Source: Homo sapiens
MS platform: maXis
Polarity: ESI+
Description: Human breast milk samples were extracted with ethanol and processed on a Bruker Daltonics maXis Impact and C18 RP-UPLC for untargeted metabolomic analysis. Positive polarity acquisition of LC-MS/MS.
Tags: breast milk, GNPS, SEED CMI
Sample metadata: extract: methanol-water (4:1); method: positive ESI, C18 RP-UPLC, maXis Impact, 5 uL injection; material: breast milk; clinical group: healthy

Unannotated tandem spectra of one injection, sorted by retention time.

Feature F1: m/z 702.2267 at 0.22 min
365.106 | 999
362.096 | 771
163.060 | 317
325.115 | 135
353.092 | 123
272.065 | 93
145.050 | 90
281.069 | 69
263.060 | 45
363.099 | 41
164.063 | 33
343.123 | 33
344.089 | 32
127.038 | 26
332.083 | 23
321.047 | 22

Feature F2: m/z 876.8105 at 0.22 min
362.097 | 999
363.098 | 122
533.155 | 114
353.088 | 71
534.159 | 33
536.674 | 31
533.658 | 24
364.091 | 21

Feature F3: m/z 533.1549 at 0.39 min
362.095 | 999
353.090 | 499
272.065 | 411
191.039 | 328
200.044 | 287
263.060 | 271
281.071 | 219
182.033 | 219
279.039 | 136
321.048 | 136
344.086 | 135
261.028 | 110
363.094 | 62
381.073 | 61
273.064 | 61
242.055 | 58
251.057 | 46
332.086 | 44
363.058 | 39
254.056 | 37
170.035 | 33
264.061 | 28

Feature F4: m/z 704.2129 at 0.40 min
365.105 | 999
362.096 | 291
163.060 | 147
366.108 | 62
325.112 | 61
353.091 | 52
145.049 | 43
363.100 | 26
272.065 | 23
343.123 | 22

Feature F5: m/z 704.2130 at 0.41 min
365.105 | 999
362.096 | 272
163.060 | 153
366.109 | 68
145.049 | 58
353.092 | 52
325.114 | 52
272.065 | 22
363.098 | 21

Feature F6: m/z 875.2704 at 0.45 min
362.097 | 999
533.156 | 136
363.100 | 97
533.656 | 67
353.091 | 45
364.094 | 24

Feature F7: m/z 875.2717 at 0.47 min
362.097 | 999
533.154 | 130
363.100 | 91
353.093 | 49
533.657 | 43
364.097 | 25

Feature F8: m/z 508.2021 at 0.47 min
120.081 | 999
166.087 | 699
149.059 | 82
131.050 | 64
121.083 | 58
365.098 | 38
167.091 | 36
163.058 | 30
107.050 | 29
103.054 | 23

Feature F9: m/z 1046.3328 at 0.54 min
362.098 | 999
533.155 | 337
365.107 | 205
533.656 | 111
534.156 | 89
325.111 | 86
363.101 | 71
163.063 | 47
343.120 | 40
704.736 | 28
704.219 | 24
534.653 | 24

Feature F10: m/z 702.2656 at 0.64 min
362.097 | 999
163.060 | 648
365.103 | 378
145.050 | 192
325.114 | 164
353.097 | 100
272.068 | 99
281.068 | 92
127.041 | 75
344.086 | 62
357.218 | 52
263.063 | 46
91.038 | 38
200.045 | 36
363.100 | 35
326.133 | 35
261.026 | 32
164.059 | 31
240.140 | 29
506.049 | 27
534.168 | 27
360.011 | 27

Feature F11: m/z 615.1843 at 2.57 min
337.104 | 999
338.109 | 325
301.077 | 188
395.043 | 75
323.056 | 62
279.088 | 57
572.790 | 43
583.345 | 43
456.069 | 42
563.138 | 42
449.452 | 40
463.667 | 40
339.232 | 40
270.957 | 37
197.018 | 36
332.933 | 36
252.971 | 35
339.116 | 35
489.414 | 35
364.923 | 34
571.971 | 34
325.967 | 34

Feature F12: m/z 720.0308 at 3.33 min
183.150 | 999
156.077 | 384
211.143 | 350
575.923 | 315
215.138 | 289
240.138 | 283
382.257 | 235
692.723 | 234
112.088 | 231
298.173 | 203
157.100 | 182
649.703 | 177
693.058 | 176
715.742 | 163
588.676 | 163
248.180 | 160
226.155 | 160
371.224 | 159
269.131 | 158
201.106 | 148
588.340 | 145
102.069 | 140

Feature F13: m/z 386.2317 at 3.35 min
197.103 | 999
214.130 | 929
313.198 | 615
285.202 | 429
356.243 | 343
312.217 | 165
286.200 | 148
198.105 | 102
115.086 | 92
155.083 | 85
215.139 | 82
172.104 | 76
314.199 | 75
223.123 | 70
311.194 | 70
296.180 | 68
268.178 | 60
197.149 | 58
234.893 | 51
138.061 | 51
167.046 | 50
185.123 | 50

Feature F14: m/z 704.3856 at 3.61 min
542.271 | 999
266.123 | 661
379.209 | 504
320.165 | 476
448.230 | 367
183.149 | 361
543.276 | 361
110.071 | 356
211.142 | 320
280.164 | 229
252.109 | 217
361.198 | 213
205.119 | 211
519.272 | 203
230.113 | 171
514.279 | 160
155.091 | 150
658.365 | 147
380.219 | 144
169.135 | 141
282.179 | 136
666.358 | 134

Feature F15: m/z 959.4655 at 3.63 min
286.176 | 999
183.149 | 311
287.178 | 233
211.144 | 148
143.119 | 66
858.413 | 58
189.126 | 51
212.144 | 46
401.241 | 45
858.671 | 45
858.923 | 40
887.667 | 39
302.169 | 39
673.321 | 37
830.386 | 37
184.152 | 34
102.054 | 33
888.674 | 31
686.410 | 30
427.190 | 27
386.245 | 26
385.237 | 26

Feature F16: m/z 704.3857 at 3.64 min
542.272 | 999
379.208 | 739
266.125 | 696
110.072 | 382
543.272 | 328
183.150 | 324
252.109 | 318
361.198 | 221
280.166 | 218
320.166 | 202
448.228 | 200
282.180 | 196
365.205 | 187
334.186 | 181
380.215 | 177
155.092 | 175
249.098 | 169
205.119 | 166
136.076 | 156
267.125 | 151
519.266 | 137
351.215 | 136

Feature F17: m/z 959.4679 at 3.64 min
286.174 | 999
211.145 | 293
287.182 | 192
183.149 | 186
385.241 | 178
858.899 | 86
858.390 | 82
887.913 | 51
212.144 | 50
826.362 | 50
100.950 | 49
189.119 | 49
673.320 | 47
750.797 | 41
115.132 | 40
758.425 | 40
288.181 | 39
750.103 | 39
289.182 | 39
757.724 | 39
649.648 | 38
921.009 | 37

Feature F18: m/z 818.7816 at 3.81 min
199.144 | 999
226.117 | 594
198.127 | 342
171.150 | 341
312.225 | 265
169.132 | 227
283.134 | 193
340.196 | 192
752.732 | 150
753.400 | 150
752.405 | 144
714.722 | 140
136.074 | 137
740.442 | 135
649.667 | 134
227.116 | 133
115.091 | 129
200.146 | 127
650.021 | 114
211.149 | 113
715.726 | 106
341.200 | 105

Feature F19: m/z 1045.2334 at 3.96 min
372.151 | 999
485.236 | 770
784.942 | 753
785.442 | 610
862.482 | 546
729.409 | 528
243.107 | 508
598.316 | 494
644.834 | 428
572.829 | 413
572.330 | 384
298.174 | 365
205.117 | 345
863.485 | 342
782.916 | 332
426.237 | 332
486.237 | 322
197.128 | 318
701.377 | 316
687.382 | 308
995.525 | 292
448.229 | 287

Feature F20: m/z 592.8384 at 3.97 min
226.120 | 999
244.165 | 595
120.081 | 580
582.363 | 540
507.226 | 350
341.144 | 340
181.096 | 285
444.242 | 267
245.129 | 260
129.102 | 252
198.123 | 251
217.133 | 246
583.365 | 244
197.102 | 239
339.204 | 224
242.185 | 199
488.211 | 187
199.106 | 185
171.111 | 178
416.243 | 178
484.779 | 172
340.209 | 171

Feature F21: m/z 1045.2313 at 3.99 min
372.151 | 999
243.109 | 969
197.127 | 837
485.237 | 793
862.482 | 657
426.234 | 576
863.478 | 567
572.325 | 553
598.318 | 539
996.024 | 532
280.164 | 506
785.445 | 476
782.909 | 458
298.177 | 450
226.082 | 440
986.521 | 439
783.416 | 406
729.405 | 405
448.235 | 393
784.937 | 393
282.181 | 380
415.253 | 376

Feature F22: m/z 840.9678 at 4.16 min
205.118 | 999
280.166 | 915
169.133 | 854
183.151 | 849
227.176 | 796
426.235 | 731
211.144 | 729
243.109 | 719
598.317 | 702
252.108 | 667
199.182 | 665
448.230 | 641
197.129 | 625
136.075 | 547
230.114 | 544
711.406 | 511
485.233 | 507
814.958 | 504
372.155 | 496
729.409 | 493
519.269 | 491
456.278 | 475

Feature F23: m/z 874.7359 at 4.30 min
227.174 | 999
199.179 | 669
183.149 | 442
280.166 | 305
282.181 | 243
252.108 | 211
729.398 | 210
197.130 | 188
448.230 | 188
243.108 | 173
340.258 | 170
356.215 | 169
205.119 | 167
169.133 | 160
572.338 | 155
110.074 | 152
315.686 | 133
711.410 | 132
211.142 | 129
485.236 | 127
825.438 | 127
371.196 | 126

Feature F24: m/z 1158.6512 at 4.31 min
227.174 | 999
1143.647 | 813
1158.650 | 609
199.181 | 609
1144.656 | 560
426.235 | 559
862.477 | 472
784.937 | 361
340.259 | 300
572.335 | 275
824.491 | 273
298.177 | 269
785.441 | 259
415.257 | 238
933.510 | 234
454.308 | 233
871.006 | 229
485.236 | 227
694.386 | 225
711.395 | 219
408.224 | 219
252.108 | 214

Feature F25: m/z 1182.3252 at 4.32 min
185.128 | 999
298.210 | 853
1143.651 | 788
862.479 | 728
1144.657 | 721
426.232 | 567
785.446 | 444
784.945 | 381
863.490 | 369
785.947 | 332
1155.628 | 310
866.466 | 304
895.526 | 298
907.017 | 281
989.064 | 264
988.562 | 263
157.133 | 261
729.397 | 258
906.518 | 258
866.976 | 250
253.192 | 250
782.436 | 249

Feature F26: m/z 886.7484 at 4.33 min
298.213 | 999
185.129 | 746
280.166 | 502
157.134 | 410
862.485 | 400
183.148 | 389
572.324 | 385
729.402 | 356
205.116 | 351
298.175 | 344
252.109 | 330
448.232 | 311
169.131 | 285
211.141 | 274
282.186 | 266
863.472 | 264
110.072 | 247
666.363 | 239
411.298 | 227
413.729 | 224
485.236 | 223
228.133 | 213

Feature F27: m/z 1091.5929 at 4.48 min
251.139 | 999
279.135 | 942
572.330 | 887
396.222 | 866
426.237 | 618
325.188 | 586
169.135 | 567
862.477 | 556
863.487 | 495
249.123 | 489
280.166 | 477
197.127 | 467
729.402 | 450
784.940 | 433
221.127 | 431
205.118 | 431
509.313 | 425
298.176 | 376
787.424 | 371
408.224 | 363
674.346 | 356
939.534 | 348

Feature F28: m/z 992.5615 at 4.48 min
169.134 | 999
862.475 | 888
426.232 | 799
197.129 | 750
280.167 | 621
325.187 | 603
183.150 | 598
729.402 | 542
572.323 | 535
205.119 | 526
230.114 | 511
298.174 | 484
863.485 | 428
448.227 | 402
721.463 | 401
834.553 | 395
608.370 | 389
609.378 | 379
211.144 | 345
252.111 | 326
509.303 | 322
396.225 | 310

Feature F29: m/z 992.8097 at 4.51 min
280.165 | 999
169.133 | 993
205.120 | 909
197.128 | 850
729.404 | 810
862.476 | 789
426.231 | 761
572.328 | 752
721.460 | 626
659.892 | 536
136.077 | 515
863.484 | 453
608.382 | 451
519.263 | 444
448.231 | 435
396.225 | 417
509.305 | 415
538.826 | 414
666.353 | 407
325.186 | 402
464.222 | 388
712.382 | 384

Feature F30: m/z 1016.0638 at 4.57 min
169.133 | 999
325.189 | 815
396.225 | 668
197.127 | 564
509.310 | 487
572.329 | 412
143.117 | 410
862.476 | 407
205.119 | 352
973.543 | 337
183.149 | 305
622.392 | 298
729.404 | 286
426.232 | 270
280.166 | 250
365.206 | 241
973.278 | 236
282.182 | 231
566.327 | 230
230.115 | 226
973.794 | 216
863.489 | 215

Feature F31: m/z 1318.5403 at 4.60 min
1143.650 | 999
300.170 | 679
354.175 | 642
1144.652 | 632
862.475 | 626
468.260 | 567
426.234 | 557
784.938 | 545
552.311 | 530
226.118 | 503
369.194 | 440
572.329 | 436
298.177 | 429
572.829 | 408
387.203 | 406
453.245 | 376
280.164 | 348
785.442 | 333
956.062 | 332
955.562 | 315
205.118 | 301
486.269 | 297

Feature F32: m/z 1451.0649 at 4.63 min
277.191 | 999
305.187 | 770
1437.568 | 710
1437.799 | 576
515.323 | 471
1437.303 | 330
1438.050 | 298
1437.049 | 278
1438.579 | 212
1436.810 | 193
306.187 | 164
487.327 | 151
453.243 | 151
178.119 | 133
354.177 | 132
183.146 | 131
666.349 | 130
1438.181 | 126
342.209 | 125
197.127 | 123
1438.854 | 114
1438.317 | 111

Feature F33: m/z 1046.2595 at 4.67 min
226.116 | 999
354.177 | 717
183.148 | 645
453.246 | 502
185.129 | 472
169.135 | 453
572.328 | 415
410.239 | 396
1038.628 | 390
862.477 | 388
211.146 | 385
282.181 | 361
890.018 | 351
268.168 | 322
905.487 | 308
396.221 | 302
426.231 | 297
729.411 | 294
205.116 | 283
566.332 | 269
584.303 | 258
784.953 | 256

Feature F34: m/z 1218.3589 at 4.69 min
1143.652 | 999
226.119 | 780
185.129 | 695
426.232 | 584
1144.659 | 574
298.212 | 567
354.177 | 558
572.328 | 558
323.172 | 537
862.474 | 531
784.942 | 461
211.145 | 451
183.150 | 439
282.181 | 416
572.828 | 412
729.403 | 407
280.166 | 391
785.441 | 348
205.120 | 319
620.373 | 317
169.135 | 301
415.252 | 284

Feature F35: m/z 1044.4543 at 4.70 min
354.178 | 999
226.118 | 998
185.129 | 545
183.150 | 527
211.143 | 421
323.170 | 345
572.326 | 288
453.248 | 278
169.132 | 271
280.164 | 260
205.120 | 260
889.527 | 256
905.490 | 235
784.939 | 232
197.128 | 229
233.128 | 217
298.213 | 215
890.527 | 215
862.473 | 213
604.334 | 201
552.310 | 201
648.451 | 201

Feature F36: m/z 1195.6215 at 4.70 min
226.120 | 999
410.242 | 836
1135.611 | 674
183.148 | 648
1136.115 | 593
268.164 | 590
1037.550 | 554
367.232 | 535
318.144 | 533
211.144 | 496
453.245 | 461
1136.616 | 450
578.296 | 416
480.322 | 396
411.244 | 389
169.097 | 367
473.243 | 358
465.216 | 354
169.132 | 329
217.135 | 317
1038.061 | 312
340.188 | 298

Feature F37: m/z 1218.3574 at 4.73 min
1143.654 | 999
185.129 | 880
1144.647 | 789
211.143 | 770
354.179 | 701
862.471 | 608
323.170 | 569
298.210 | 551
280.169 | 542
197.129 | 481
426.233 | 435
298.175 | 415
282.183 | 412
572.329 | 388
729.415 | 382
183.148 | 379
784.940 | 369
226.118 | 368
620.379 | 356
785.438 | 340
453.243 | 335
552.308 | 307

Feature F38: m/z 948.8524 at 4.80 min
286.139 | 999
268.130 | 984
211.145 | 441
381.211 | 404
226.118 | 362
399.223 | 342
507.225 | 333
185.089 | 283
217.132 | 260
371.237 | 216
157.100 | 214
948.863 | 182
846.419 | 174
245.129 | 169
250.118 | 167
326.203 | 158
183.151 | 148
198.121 | 146
372.242 | 145
223.152 | 140
367.241 | 138
242.113 | 136

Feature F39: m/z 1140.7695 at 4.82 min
226.118 | 999
624.371 | 828
327.167 | 514
183.150 | 471
1051.594 | 465
323.171 | 433
211.145 | 430
354.176 | 400
436.252 | 372
511.282 | 312
309.154 | 295
1052.597 | 294
697.365 | 293
198.125 | 282
115.087 | 268
862.473 | 253
453.247 | 248
552.318 | 248
355.234 | 243
572.322 | 241
785.947 | 239
512.287 | 235

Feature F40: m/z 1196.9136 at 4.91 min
345.175 | 999
226.119 | 522
780.425 | 268
436.250 | 211
346.177 | 202
555.311 | 177
328.149 | 133
437.255 | 126
339.201 | 125
181.102 | 101
183.152 | 99
408.256 | 99
781.436 | 93
323.168 | 93
452.285 | 82
556.318 | 82
211.141 | 78
437.213 | 67
204.092 | 65
572.836 | 62
115.089 | 59
509.312 | 57

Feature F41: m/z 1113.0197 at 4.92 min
226.119 | 999
345.177 | 982
183.149 | 364
436.254 | 359
346.180 | 251
327.167 | 197
198.125 | 191
437.261 | 161
230.114 | 147
110.070 | 143
780.429 | 129
781.428 | 127
211.144 | 122
227.127 | 111
231.102 | 111
169.134 | 97
408.266 | 96
555.315 | 95
640.389 | 93
640.875 | 92
556.308 | 91
328.152 | 90

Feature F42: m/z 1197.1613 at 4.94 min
345.175 | 999
226.118 | 654
436.252 | 291
780.422 | 244
346.176 | 219
555.307 | 160
211.141 | 131
437.257 | 126
198.122 | 114
183.151 | 106
781.425 | 104
323.169 | 94
327.163 | 80
527.317 | 79
408.260 | 77
227.116 | 76
598.300 | 72
248.123 | 70
245.127 | 57
509.305 | 54
697.367 | 53
782.421 | 52

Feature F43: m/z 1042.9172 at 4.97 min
226.119 | 999
438.235 | 717
183.148 | 644
211.145 | 459
436.255 | 457
323.170 | 442
198.123 | 312
624.372 | 296
511.288 | 287
327.163 | 275
226.152 | 258
598.299 | 256
410.240 | 233
439.236 | 228
452.286 | 196
366.139 | 194
325.187 | 191
453.246 | 191
339.206 | 187
946.524 | 179
396.221 | 175
354.176 | 170

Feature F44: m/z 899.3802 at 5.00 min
226.118 | 999
183.148 | 518
211.145 | 401
323.172 | 267
436.253 | 250
198.124 | 238
511.285 | 227
598.298 | 171
115.086 | 168
687.877 | 162
624.372 | 156
309.157 | 156
339.202 | 155
226.155 | 154
110.072 | 149
354.175 | 147
507.223 | 140
327.165 | 137
101.072 | 127
687.380 | 123
388.167 | 114
217.134 | 112

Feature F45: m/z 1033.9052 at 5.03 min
226.118 | 999
183.149 | 425
436.258 | 390
211.144 | 383
354.175 | 292
323.169 | 284
198.124 | 270
624.367 | 269
327.167 | 265
453.243 | 264
598.304 | 235
511.287 | 224
470.244 | 212
697.368 | 211
212.143 | 184
197.128 | 180
862.476 | 175
527.312 | 159
115.085 | 158
422.240 | 148
507.219 | 142
169.133 | 137

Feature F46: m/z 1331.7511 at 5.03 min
226.117 | 999
345.178 | 910
436.252 | 446
780.431 | 295
598.297 | 291
327.171 | 270
211.144 | 180
323.172 | 179
437.252 | 164
367.233 | 155
508.224 | 150
439.307 | 147
781.435 | 146
257.123 | 145
419.231 | 145
120.079 | 143
555.320 | 130
1143.639 | 130
556.327 | 129
480.317 | 128
540.322 | 128
755.447 | 124

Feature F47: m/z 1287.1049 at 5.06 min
226.118 | 999
211.143 | 500
183.148 | 334
436.252 | 321
1143.637 | 311
198.125 | 299
453.243 | 286
640.377 | 205
323.169 | 193
257.122 | 175
339.201 | 173
340.159 | 173
1016.571 | 173
598.317 | 169
624.362 | 167
169.131 | 165
226.158 | 160
533.304 | 152
440.246 | 150
1059.611 | 149
452.287 | 143
625.373 | 134

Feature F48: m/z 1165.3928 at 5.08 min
226.118 | 999
436.255 | 428
345.175 | 419
211.143 | 398
183.149 | 357
323.175 | 311
598.302 | 229
511.291 | 200
286.138 | 197
624.369 | 181
507.224 | 151
453.245 | 150
640.382 | 150
1059.616 | 149
437.258 | 148
227.120 | 147
226.156 | 137
268.128 | 134
470.239 | 130
327.172 | 129
905.495 | 128
198.125 | 126

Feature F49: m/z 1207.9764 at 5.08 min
226.118 | 999
183.148 | 659
211.144 | 655
436.255 | 593
624.369 | 411
511.284 | 370
323.169 | 333
354.177 | 292
227.121 | 261
527.308 | 252
438.230 | 246
470.244 | 245
1060.606 | 237
327.168 | 232
862.478 | 223
1143.649 | 223
946.541 | 222
452.283 | 219
697.371 | 215
598.302 | 210
1059.614 | 208
599.304 | 203

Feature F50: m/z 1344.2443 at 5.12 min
438.235 | 999
226.119 | 650
211.144 | 372
436.252 | 309
183.151 | 304
327.164 | 279
624.372 | 274
565.302 | 221
323.168 | 214
625.376 | 199
511.283 | 194
439.240 | 187
494.260 | 174
598.295 | 156
268.160 | 149
1143.635 | 138
129.101 | 127
527.321 | 126
342.184 | 125
381.213 | 123
339.198 | 122
1001.817 | 121

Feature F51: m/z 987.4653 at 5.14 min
226.118 | 999
183.148 | 604
211.144 | 473
453.243 | 253
354.175 | 229
624.369 | 218
198.123 | 216
323.169 | 211
598.301 | 211
507.222 | 199
511.289 | 188
640.877 | 178
298.176 | 173
640.374 | 171
436.252 | 164
448.226 | 162
729.403 | 147
226.156 | 137
324.230 | 136
408.258 | 134
552.324 | 128
309.153 | 126

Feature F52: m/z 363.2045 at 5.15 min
237.102 | 999
219.090 | 210
201.081 | 112
363.209 | 65
238.106 | 63
255.111 | 63
183.067 | 38
199.978 | 29
270.960 | 29
179.020 | 23
131.002 | 21

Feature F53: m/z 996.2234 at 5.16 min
226.118 | 999
183.149 | 652
268.129 | 483
323.172 | 453
211.145 | 392
624.372 | 377
354.176 | 368
436.254 | 358
286.140 | 317
399.223 | 315
381.212 | 310
697.370 | 257
453.245 | 250
371.229 | 244
511.284 | 227
197.130 | 226
862.481 | 205
309.157 | 204
198.125 | 174
115.086 | 167
507.224 | 161
552.314 | 159

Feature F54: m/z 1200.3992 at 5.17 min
226.119 | 999
268.129 | 569
286.139 | 552
183.149 | 412
511.289 | 402
399.223 | 371
381.212 | 370
211.144 | 328
323.173 | 235
862.479 | 221
624.376 | 220
371.232 | 219
226.150 | 217
1143.646 | 216
507.224 | 215
470.240 | 213
227.119 | 199
327.164 | 196
354.180 | 194
198.125 | 191
598.312 | 186
436.257 | 182

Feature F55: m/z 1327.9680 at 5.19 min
226.119 | 999
381.214 | 892
268.130 | 657
286.140 | 610
436.252 | 503
323.169 | 444
399.224 | 435
511.286 | 363
211.146 | 354
1143.644 | 290
624.375 | 288
183.149 | 265
1059.610 | 258
598.309 | 256
371.226 | 233
507.221 | 225
697.366 | 217
862.492 | 207
198.126 | 205
1060.924 | 199
327.168 | 178
863.483 | 168

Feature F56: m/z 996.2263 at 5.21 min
226.119 | 999
183.149 | 512
268.131 | 487
286.140 | 426
211.144 | 385
323.172 | 372
381.213 | 302
354.176 | 290
624.370 | 272
436.250 | 247
399.222 | 236
327.166 | 195
697.372 | 176
453.239 | 171
511.287 | 169
197.128 | 164
507.223 | 157
198.124 | 154
470.241 | 152
101.072 | 151
309.152 | 148
325.192 | 137

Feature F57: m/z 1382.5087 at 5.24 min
1363.723 | 999
1364.738 | 743
268.165 | 620
410.241 | 608
367.232 | 552
578.297 | 542
1284.704 | 456
465.216 | 446
736.363 | 407
566.323 | 399
226.118 | 366
453.248 | 349
169.096 | 344
244.164 | 340
211.144 | 338
683.377 | 297
1167.616 | 282
473.236 | 282
1285.698 | 274
1365.727 | 271
549.332 | 268
961.481 | 267

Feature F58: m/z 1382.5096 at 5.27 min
1363.724 | 999
1364.731 | 773
410.241 | 761
226.119 | 693
268.168 | 575
566.325 | 537
480.318 | 518
367.236 | 492
211.144 | 485
244.166 | 455
1167.603 | 439
578.299 | 426
1284.702 | 426
453.245 | 410
1285.698 | 403
736.365 | 391
1365.728 | 352
340.158 | 350
318.147 | 311
169.097 | 297
473.242 | 280
889.552 | 272

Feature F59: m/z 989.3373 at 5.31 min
226.119 | 999
211.145 | 627
183.149 | 492
511.290 | 369
354.178 | 317
507.219 | 304
227.127 | 287
453.240 | 271
323.172 | 264
327.173 | 260
282.183 | 251
230.115 | 235
598.299 | 227
624.376 | 217
683.395 | 215
169.132 | 214
663.415 | 212
640.876 | 209
436.253 | 204
339.200 | 190
862.486 | 181
110.073 | 181

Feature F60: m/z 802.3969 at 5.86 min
337.274 | 999
220.037 | 187
338.277 | 166
556.306 | 58
250.047 | 48
188.093 | 46
604.326 | 41
802.401 | 25
147.116 | 24
430.115 | 23
152.072 | 23
133.101 | 23
466.134 | 20

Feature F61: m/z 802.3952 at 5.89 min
337.273 | 999
220.035 | 372
338.275 | 307
556.303 | 120
250.051 | 114
221.037 | 105
339.278 | 95
802.396 | 91
161.132 | 81
188.090 | 69
437.194 | 63
372.222 | 59
375.109 | 54
501.917 | 53
263.231 | 53
272.001 | 50
587.321 | 50
169.096 | 47
423.480 | 46
466.126 | 46
413.203 | 45
612.765 | 45

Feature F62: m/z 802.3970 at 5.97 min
337.273 | 999
556.302 | 793
557.304 | 315
538.289 | 195
338.277 | 162
220.038 | 135
586.320 | 115
188.092 | 93
294.077 | 86
122.061 | 83
140.069 | 78
604.316 | 77
558.317 | 73
568.303 | 71
152.068 | 71
766.380 | 58
206.100 | 57
802.392 | 54
250.054 | 46
784.384 | 43
134.062 | 42
123.064 | 41

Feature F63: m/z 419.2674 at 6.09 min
265.132 | 999
247.121 | 605
229.111 | 161
211.101 | 150
283.143 | 115
266.134 | 91
248.124 | 55
419.266 | 29
230.114 | 23
